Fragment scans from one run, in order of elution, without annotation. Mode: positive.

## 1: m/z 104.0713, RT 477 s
51.0238 | 3
53.0395 | 13
77.0394 | 23
95.0498 | 100

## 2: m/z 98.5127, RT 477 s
56.9657 | 48
57.0456 | 100
58.0296 | 3
58.9470 | 1
79.0188 | 2
87.0047 | 12
88.0238 | 3
90.9483 | 2
96.0100 | 9

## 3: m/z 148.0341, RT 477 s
64.9281 | 9
97.0081 | 13
105.0342 | 16
107.9512 | 3
121.0288 | 3
122.0199 | 2
122.8376 | 2
123.9648 | 35
124.0153 | 100
125.9615 | 11
130.9670 | 4
131.8286 | 2
142.0259 | 26

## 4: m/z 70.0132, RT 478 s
50.2608 | 81
56.4955 | 91
56.9659 | 100
57.2105 | 65
60.5056 | 89
62.5858 | 82
63.2652 | 78
68.3154 | 70

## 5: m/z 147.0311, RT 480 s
64.9281 | 9
83.0135 | 1
84.9605 | 1
92.0189 | 2
97.0082 | 9
106.0046 | 1
119.0859 | 1
122.0198 | 10
123.0230 | 3
123.9648 | 32
124.0153 | 100
125.0188 | 1
142.0258 | 28
147.0312 | 6

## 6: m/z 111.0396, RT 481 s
56.9657 | 19
72.9379 | 7
77.0137 | 3
77.9996 | 8
79.0188 | 8
86.0188 | 2
87.0048 | 100
88.0051 | 3
88.0239 | 14
89.0030 | 4
96.0100 | 36
97.0102 | 11
98.0081 | 2
108.9586 | 2

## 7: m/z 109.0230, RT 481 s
72.9380 | 3
77.9995 | 4
86.0071 | 7
87.0048 | 100
90.9484 | 2
95.0124 | 3
96.0100 | 33
105.0153 | 1

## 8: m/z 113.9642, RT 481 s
62.0246 | 4
68.0504 | 1
69.0707 | 2
71.0300 | 100
72.9380 | 7
73.0476 | 12
79.0217 | 2
80.0352 | 50
83.0385 | 1
89.0404 | 2
90.9484 | 6
91.0017 | 2
91.0581 | 59
93.0375 | 1
100.0250 | 4
108.9587 | 2
109.0688 | 1

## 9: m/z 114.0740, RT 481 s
60.0224 | 1
62.0245 | 3
68.0503 | 1
69.0708 | 2
71.0300 | 100
72.9380 | 7
73.0477 | 10
74.0609 | 1
79.0219 | 1
80.0352 | 43
89.0404 | 2
90.9485 | 6
91.0581 | 49
92.0577 | 2
93.0373 | 1
100.0251 | 3
108.9589 | 1
114.0743 | 1

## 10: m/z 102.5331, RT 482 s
56.9658 | 100
60.0453 | 1
61.0405 | 6
70.0133 | 1
79.0187 | 20
88.0239 | 39
97.0290 | 4

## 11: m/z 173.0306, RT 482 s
56.9657 | 1
57.0706 | 1
71.9300 | 1
74.0608 | 5
81.0706 | 2
86.0971 | 37
89.9404 | 6
90.9040 | 4
97.0084 | 1
99.0038 | 10
107.9510 | 8
113.9639 | 1
122.0196 | 53
123.1173 | 5
125.9613 | 17
128.1071 | 16
130.0867 | 1
130.9667 | 11
132.0040 | 9
132.1022 | 6
148.9771 | 49
149.9405 | 12
149.9614 | 1
149.9798 | 4
150.0143 | 100
151.0183 | 1
167.9508 | 2
173.0311 | 2

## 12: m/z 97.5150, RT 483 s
56.0503 | 45
56.9656 | 100
72.9379 | 7
77.9995 | 5
87.0045 | 42
90.9483 | 4
96.0100 | 10

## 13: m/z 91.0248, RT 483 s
52.7879 | 4
56.9656 | 100
67.5107 | 36
76.5159 | 54
78.9786 | 4
85.5213 | 5
88.0239 | 10

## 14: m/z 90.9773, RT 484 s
56.9657 | 100
68.9783 | 4
72.0814 | 4
88.0237 | 9

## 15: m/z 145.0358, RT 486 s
62.9299 | 5
81.0151 | 4
84.9606 | 19
90.0205 | 8
97.0083 | 4
117.0705 | 6
119.0830 | 2
121.9668 | 20
122.0199 | 100
128.0499 | 2
143.0731 | 9

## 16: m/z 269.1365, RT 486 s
66.0968 | 6
123.0423 | 68
130.8718 | 6
138.8905 | 5
143.9131 | 6
149.1154 | 6
181.0842 | 100
269.1384 | 23

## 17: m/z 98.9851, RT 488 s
56.9658 | 39
57.0458 | 44
87.0048 | 6
88.0239 | 13
98.9849 | 100

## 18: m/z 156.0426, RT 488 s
56.9658 | 37
72.9380 | 81
73.9383 | 3
74.0972 | 6
74.9383 | 5
90.9485 | 48
91.9486 | 2
92.9487 | 2
95.0863 | 2
97.9921 | 8
104.0178 | 2
108.9589 | 16
109.1021 | 1
110.0719 | 2
113.0232 | 2
113.9643 | 100
114.9661 | 7
115.9647 | 16
116.0026 | 5
130.0629 | 2
131.9747 | 92
132.9768 | 8
133.9748 | 10
149.9849 | 2
156.0425 | 24

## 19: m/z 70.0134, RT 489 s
59.7801 | 100

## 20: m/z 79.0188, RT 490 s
56.9658 | 100
57.7114 | 6
58.0249 | 5
60.0454 | 23
61.0406 | 22
63.1328 | 6
67.5108 | 31
74.7464 | 6
74.8087 | 5
76.5159 | 31

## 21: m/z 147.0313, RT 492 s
56.9658 | 1
64.9283 | 7
88.9534 | 1
92.0188 | 5
97.0084 | 6
99.0040 | 1
104.9085 | 1
122.0197 | 7
123.0236 | 3
123.9650 | 33
124.0155 | 100
125.0195 | 2
142.0260 | 25
147.0316 | 5

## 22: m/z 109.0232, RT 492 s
72.9380 | 3
77.9995 | 3
86.0072 | 8
87.0049 | 100
90.9486 | 1
95.0123 | 2
96.0101 | 28
105.0154 | 2

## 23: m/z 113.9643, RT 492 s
62.0247 | 3
69.0708 | 2
71.0301 | 100
72.9381 | 7
73.0478 | 1
80.0353 | 50
89.0406 | 3
90.9485 | 4
91.0020 | 1
91.0582 | 5
100.0253 | 3
108.9590 | 1

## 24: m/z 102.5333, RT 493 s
56.9658 | 100
61.0407 | 5
70.0131 | 1
79.0188 | 24
88.0240 | 31
97.0292 | 2
98.0276 | 1

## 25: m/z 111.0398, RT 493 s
56.9659 | 19
72.9381 | 9
77.0138 | 3
77.9996 | 8
79.0189 | 4
87.0049 | 100
88.0051 | 4
88.0239 | 19
96.0102 | 37
97.0104 | 10
97.0296 | 2
98.0083 | 3

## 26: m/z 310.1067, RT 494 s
56.9656 | 9
76.0399 | 3
91.0551 | 5
107.8450 | 2
158.0483 | 3
190.0757 | 12
198.0449 | 3
208.0860 | 9
216.0539 | 36
218.0702 | 17
221.0141 | 3
234.0650 | 100
236.0813 | 42
239.0711 | 5
246.0649 | 3
250.0400 | 3
252.0756 | 13
257.0821 | 3
268.0504 | 4

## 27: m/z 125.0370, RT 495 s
55.0550 | 2
56.9657 | 58
59.9617 | 2
60.9586 | 61
70.0298 | 1
72.0097 | 7
79.0546 | 1
81.0151 | 68
81.0707 | 2
83.0614 | 2
84.0449 | 3
84.9604 | 65
90.0203 | 100
91.0150 | 8
93.0158 | 2
96.0447 | 2
98.0608 | 2
99.0255 | 11
100.0199 | 3
102.0212 | 26
102.9707 | 14
111.0266 | 7
120.9815 | 8

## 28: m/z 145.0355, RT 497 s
56.9657 | 6
60.9585 | 2
62.9299 | 8
80.0167 | 1
81.0150 | 7
84.9604 | 8
85.0403 | 1
88.0240 | 1
88.0400 | 5
89.0218 | 1
90.0202 | 9
91.0550 | 3
97.0082 | 9
99.0038 | 1
102.0213 | 2
102.9710 | 3
103.9557 | 1
104.0092 | 1
120.0809 | 1
120.9812 | 1
121.9665 | 33
122.0196 | 100
123.0229 | 1
145.0358 | 3

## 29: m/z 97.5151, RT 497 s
53.0556 | 4
55.0468 | 3
55.0551 | 4
56.0504 | 82
56.9657 | 100
57.0457 | 4
72.9380 | 4
87.0046 | 33
93.0848 | 3

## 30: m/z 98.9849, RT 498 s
56.9657 | 31
57.0456 | 58
65.0548 | 3
98.9847 | 100

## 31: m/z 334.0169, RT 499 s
56.9657 | 4
74.0608 | 1
84.0450 | 4
102.0556 | 3
130.0501 | 2
132.0439 | 4
146.0605 | 7
159.0919 | 6
178.0177 | 5
180.0330 | 8
188.0017 | 2
188.0708 | 45
196.0282 | 14
198.0441 | 14
206.0127 | 16
208.0284 | 2
224.0233 | 100
225.0265 | 8
225.1028 | 2
242.0339 | 39
243.0390 | 4
269.9742 | 5
287.9853 | 54
288.9883 | 4
293.1720 | 1
305.9959 | 41
306.9991 | 2
311.0015 | 2

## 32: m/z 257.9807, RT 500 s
62.9826 | 100
125.9361 | 67
126.9442 | 4
140.0688 | 6
155.0346 | 14
155.8059 | 4
166.0241 | 32
184.0358 | 6
194.0191 | 88
195.0225 | 4
257.9829 | 5

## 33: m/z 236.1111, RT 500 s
62.9337 | 3
70.9273 | 3
132.0785 | 4
150.0070 | 4
154.9429 | 4
162.1105 | 4
168.0179 | 3
172.9529 | 15
172.9769 | 5
190.1057 | 89
190.9633 | 22
190.9883 | 4
191.0902 | 5
191.1097 | 15
211.9406 | 5
212.0493 | 6
214.0457 | 100
236.1107 | 5

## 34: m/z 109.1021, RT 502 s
67.0553 | 5
72.9381 | 4
77.9997 | 3
81.0708 | 2
86.0073 | 6
87.0050 | 100
90.9486 | 2
95.0127 | 2
96.0102 | 31
105.0154 | 1
109.1020 | 4

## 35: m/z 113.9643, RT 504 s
62.0248 | 3
69.0708 | 1
71.0300 | 100
72.9380 | 6
80.0353 | 47
89.0404 | 2
90.9486 | 4
91.0020 | 2
91.0582 | 2
100.0251 | 2
108.9592 | 1

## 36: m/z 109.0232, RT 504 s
67.0548 | 11
72.9376 | 3
77.9987 | 4
81.0703 | 4
86.0068 | 8
87.0044 | 100
90.9480 | 1
95.0121 | 3
96.0096 | 31

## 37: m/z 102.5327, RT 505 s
56.9655 | 100
60.0451 | 1
61.0402 | 8
70.0132 | 1
79.0183 | 17
88.0235 | 42
97.0286 | 2

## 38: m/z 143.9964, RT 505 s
56.9654 | 24
61.0078 | 1
62.9297 | 2
70.0130 | 8
79.0183 | 86
81.0147 | 2
84.9600 | 10
88.0234 | 100
90.0198 | 3
97.0077 | 3
97.0286 | 8
102.9704 | 2
109.1012 | 4
120.0234 | 2
120.9809 | 1
121.9660 | 10
122.0191 | 30

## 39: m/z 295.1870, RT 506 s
90.9771 | 5
186.1311 | 4
231.1715 | 4
279.3209 | 4
295.1868 | 100

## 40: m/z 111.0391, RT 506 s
51.9636 | 2
56.9655 | 13
72.9376 | 7
73.0332 | 2
77.9986 | 2
86.0183 | 4
87.0044 | 100
88.0044 | 7
88.0235 | 11
89.0023 | 3
96.0096 | 33
97.0096 | 8
98.0069 | 2

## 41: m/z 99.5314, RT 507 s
56.9654 | 29
57.0454 | 100
87.0043 | 9

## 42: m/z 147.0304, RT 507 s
64.9278 | 8
83.0133 | 3
92.0182 | 4
97.0079 | 6
105.0699 | 1
119.0856 | 1
122.0189 | 8
123.0228 | 3
123.9642 | 42
124.0147 | 100
142.0251 | 26
147.0307 | 5

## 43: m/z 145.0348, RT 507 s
56.9653 | 1
60.9583 | 3
62.9297 | 7
78.9974 | 1
81.0147 | 7
84.9601 | 12
85.0400 | 1
88.0396 | 4
89.0217 | 2
90.0199 | 14
97.0078 | 8
99.0249 | 2
102.9704 | 2
103.9554 | 1
109.1012 | 3
120.9807 | 1
121.9661 | 34
122.0191 | 100
123.0229 | 2
140.0294 | 1
145.0349 | 3

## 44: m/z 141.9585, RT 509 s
56.9656 | 21
61.0078 | 1
70.0132 | 8
79.0185 | 82
88.0237 | 100
94.0237 | 1
97.0289 | 10
120.0237 | 2

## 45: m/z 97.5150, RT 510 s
56.0505 | 99
56.9658 | 100
57.0457 | 5
57.0539 | 3
80.0831 | 3
87.0047 | 27
96.0102 | 5

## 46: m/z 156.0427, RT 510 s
55.0592 | 2
56.9658 | 37
64.9098 | 2
72.9381 | 72
74.9385 | 8
80.0027 | 2
90.9485 | 52
92.9485 | 2
95.0865 | 2
97.0658 | 2
97.9920 | 8
108.9590 | 13
113.9644 | 94
114.9649 | 8
115.9647 | 21
116.0030 | 2
116.1081 | 2
130.0637 | 2
131.9748 | 100
132.9758 | 7
133.9753 | 10
156.0428 | 8

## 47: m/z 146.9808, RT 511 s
64.9283 | 7
92.0191 | 3
97.0084 | 7
99.0038 | 1
102.9901 | 1
106.0661 | 4
111.9954 | 3
122.0201 | 8
123.0234 | 3
123.9649 | 36
124.0155 | 100
142.0258 | 25
146.9812 | 1

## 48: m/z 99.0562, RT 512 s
56.9657 | 21
57.0458 | 100
58.0294 | 5
87.0049 | 7
99.0561 | 100

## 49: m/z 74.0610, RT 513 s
56.0505 | 46
57.0345 | 4
58.0297 | 2
72.1125 | 1
74.0610 | 100

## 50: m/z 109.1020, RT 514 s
72.9380 | 3
77.9995 | 4
86.0072 | 6
87.0049 | 100
90.9486 | 1
95.0126 | 2
96.0101 | 30

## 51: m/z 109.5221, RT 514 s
72.9380 | 4
77.9995 | 4
86.0074 | 5
87.0049 | 100
90.9484 | 2
95.0125 | 1
96.0101 | 30

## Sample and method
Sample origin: Equus caballus
Sample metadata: material: blood plasma; method: dd-MS2 acquisition
Dataset: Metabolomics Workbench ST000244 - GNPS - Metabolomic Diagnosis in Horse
